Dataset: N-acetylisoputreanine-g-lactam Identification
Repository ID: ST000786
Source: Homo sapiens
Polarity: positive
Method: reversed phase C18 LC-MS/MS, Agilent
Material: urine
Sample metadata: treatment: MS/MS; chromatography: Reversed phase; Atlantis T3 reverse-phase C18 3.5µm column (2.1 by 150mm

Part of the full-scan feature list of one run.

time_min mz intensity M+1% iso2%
19.80 112.052 1.3e4 - -
19.81 234.085 1.5e4 - -
19.82 138.057 5.4e4 - -
19.82 314.093 2.6e4 18 -
19.82 120.046 2.1e4 - -
19.82 331.105 1.5e4 - -
19.82 143.073 1.5e4 - -
19.83 83.049 4.2e4 9 -
19.83 329.123 1.3e4 - -
19.85 158.083 4.8e4 - -
19.85 239.152 4.0e4 14 -
19.85 328.126 1.8e4 - -
19.86 467.183 1.9e4 26 11
19.86 280.128 1.4e4 - -
19.86 316.186 1.4e4 - -
19.87 286.144 4.3e4 19 -
19.87 60.081 3.0e4 - -
19.87 164.567 1.8e4 35 -
19.88 188.073 6.7e4 15 -
19.92 100.076 5.0e4 - -
19.92 174.114 3.4e4 - -
19.95 252.071 4.4e4 - -
19.96 384.353 1.3e4 - -
19.99 348.239 1.8e4 - -
19.99 338.137 1.8e4 22 -
19.99 62.046 1.0e4 - -
20.00 362.150 1.3e4 - -
20.00 579.785 9.6e3 - -
20.02 303.077 1.3e4 - -
20.03 76.040 4.4e4 - -
20.04 295.165 1.5e4 - -
20.06 280.061 9.9e3 - -
20.07 261.096 4.8e4 - -
20.07 182.083 3.5e4 - -
20.07 279.071 1.5e4 - -
20.07 322.077 1.3e4 - -
20.07 208.075 1.1e4 - -
20.07 483.180 9.7e3 28 -
20.08 164.040 4.2e4 - -
20.08 262.046 3.8e4 - -
20.08 98.061 2.0e4 - -
20.08 294.114 1.5e4 - -
20.09 145.086 1.0e4 - -
20.10 304.188 9.8e3 - -
20.11 290.199 1.5e4 - -
20.11 318.183 1.1e4 - -
20.12 348.233 2.3e4 22 -
20.13 344.127 1.7e4 - -
20.13 254.152 1.6e4 - -
20.14 128.109 2.1e4 - -
20.14 175.099 1.4e4 - -
20.14 328.106 1.3e4 - -
20.16 192.101 5.5e4 - -
20.16 348.074 3.9e4 19 -
20.16 133.085 2.1e4 - -
20.16 291.210 1.5e4 - -
20.16 308.083 1.4e4 - -
20.16 673.160 1.2e4 33 -
20.16 425.195 9.7e3 43 25
20.17 214.061 1.0e4 - -
20.18 291.111 1.6e4 - -
20.18 369.156 1.4e4 26 -
20.19 331.096 2.1e4 - -
20.20 320.135 1.1e4 - -
20.21 179.119 3.2e4 - -
20.21 354.242 2.7e4 - -
20.21 158.087 2.2e4 - -
20.22 314.197 1.0e4 - -
20.23 422.217 2.9e4 22 -
20.23 274.097 2.0e4 - -
20.23 584.272 1.6e4 28 -
20.26 391.123 2.9e4 - -
20.26 434.130 1.9e4 - -
20.26 374.099 1.5e4 - -
20.27 198.063 3.7e4 - -
20.28 203.092 5.7e4 13 19
20.28 201.036 3.7e4 - -
20.28 99.045 2.9e4 - -
20.28 221.105 2.8e4 - -
20.28 318.172 1.7e4 - -
20.28 238.131 1.0e4 - -
20.29 145.051 7.4e4 - -
20.29 333.080 3.5e4 - -
20.29 338.135 2.4e4 21 -
20.30 340.108 5.7e4 18 -
20.30 164.069 2.4e4 - -
20.30 304.088 2.3e4 - -
20.31 114.087 6.2e4 - -
20.31 118.087 3.0e4 - -
20.31 630.250 1.1e4 38 22
20.32 280.159 5.8e4 - -
20.32 142.086 4.0e4 - -
20.32 291.509 2.5e4 - -
20.32 72.081 2.1e4 - -
20.32 163.055 1.3e4 - -
20.33 291.356 6.6e4 - -
20.33 135.057 5.4e4 9 -
20.33 96.046 3.0e4 - -
20.33 281.153 1.3e4 - -
20.34 263.144 1.3e4 - -
20.34 174.114 1.3e4 - -
20.34 275.121 1.0e4 - -
20.38 113.061 7.1e4 - -
20.38 196.064 3.9e4 - -
20.38 71.050 2.1e4 - -
20.38 217.157 9.6e3 - -
20.39 151.044 5.0e4 - -
20.39 226.075 4.7e4 - -
20.39 219.101 1.3e4 - -
20.39 372.101 1.0e4 - -
20.40 180.071 1.7e4 - -
20.41 266.037 5.0e4 13 -
20.41 462.099 1.1e4 27 -
20.42 353.174 1.0e4 - -
20.42 368.116 1.0e4 - -
20.43 1154.226 9.9e3 20 -
20.44 95.050 1.9e4 - -
20.44 231.136 1.6e4 - -
20.45 200.095 7.2e4 15 -
20.45 147.047 3.0e4 - -
20.45 205.054 2.3e4 - -
20.45 243.111 1.8e4 - -
20.50 164.041 3.3e4 - -
20.50 245.152 1.7e4 - -
20.50 258.176 1.1e4 - -
20.51 288.184 1.8e4 - -
20.52 199.145 4.6e4 - -
20.52 62.047 1.2e4 - -
20.53 111.045 6.6e4 8 -
20.53 211.061 5.8e4 - -
20.53 310.168 2.7e4 26 -
20.53 100.076 1.9e4 - -
20.53 330.143 1.2e4 - -
20.54 249.112 2.8e4 - -
20.54 294.106 1.3e4 - -
20.55 301.147 5.6e4 - -
20.57 419.138 1.8e4 - -
20.58 153.063 1.2e4 - -
20.58 233.115 9.7e3 - -
20.60 263.115 4.4e4 - -
20.60 346.226 4.0e4 21 -
20.60 127.074 1.1e4 - -
20.62 296.077 1.8e4 - -
20.62 472.111 1.8e4 31 16
20.63 317.210 9.8e3 - -
20.64 209.066 1.1e4 - -
20.68 128.110 1.9e4 - -
20.68 197.087 1.3e4 - -
20.69 318.195 6.9e4 19 -
20.73 254.107 2.3e4 - -
20.73 295.180 1.4e4 - -
20.74 191.094 4.1e4 - -
20.74 173.083 3.3e4 - -
20.74 155.073 2.3e4 - -
20.74 137.062 1.5e4 - -
20.74 309.197 1.0e4 - -
20.75 455.193 4.7e4 22 8
20.75 332.184 1.5e4 23 -
20.76 310.132 1.2e4 - -
20.76 428.126 1.2e4 - -
20.78 274.127 5.1e4 - -
20.78 447.168 1.3e4 - -
20.78 304.107 1.3e4 - -
20.79 134.062 4.8e4 - -
20.79 404.162 3.1e4 - -
20.79 273.147 1.8e4 - -
20.80 275.123 1.1e4 - -
20.81 304.213 2.6e4 20 -
20.81 488.169 2.3e4 - -
20.82 340.167 4.6e4 - -
20.83 280.096 2.4e4 - -
20.85 115.076 2.4e4 - -
20.85 194.096 2.2e4 - -
20.86 178.089 1.3e4 20 -
20.86 146.065 1.2e4 - -
20.88 224.095 6.0e4 16 -
20.88 288.112 4.2e4 18 -
20.88 182.083 1.1e4 - -
20.89 292.161 2.1e4 - -
20.90 293.118 3.4e4 - -
20.90 236.099 2.3e4 - -
20.91 331.113 1.2e4 - -
20.92 218.088 1.0e4 - -
20.93 300.106 5.2e4 19 9
20.93 216.124 1.1e4 - -
20.94 441.156 5.0e4 23 -
20.97 287.163 1.6e4 - -
20.97 227.145 1.2e4 - -
20.99 181.075 2.0e4 - -
20.99 174.149 1.0e4 - -
21.00 318.408 3.2e4 - -
21.00 241.118 1.1e4 - -
21.05 244.155 1.3e4 - -
21.05 189.082 1.3e4 - -
21.05 178.122 1.0e4 - -
21.06 171.069 2.9e4 - -
21.06 304.215 1.8e4 - -
21.06 200.097 1.1e4 - -
21.07 307.144 5.9e4 20 -
21.09 218.106 2.3e4 - -
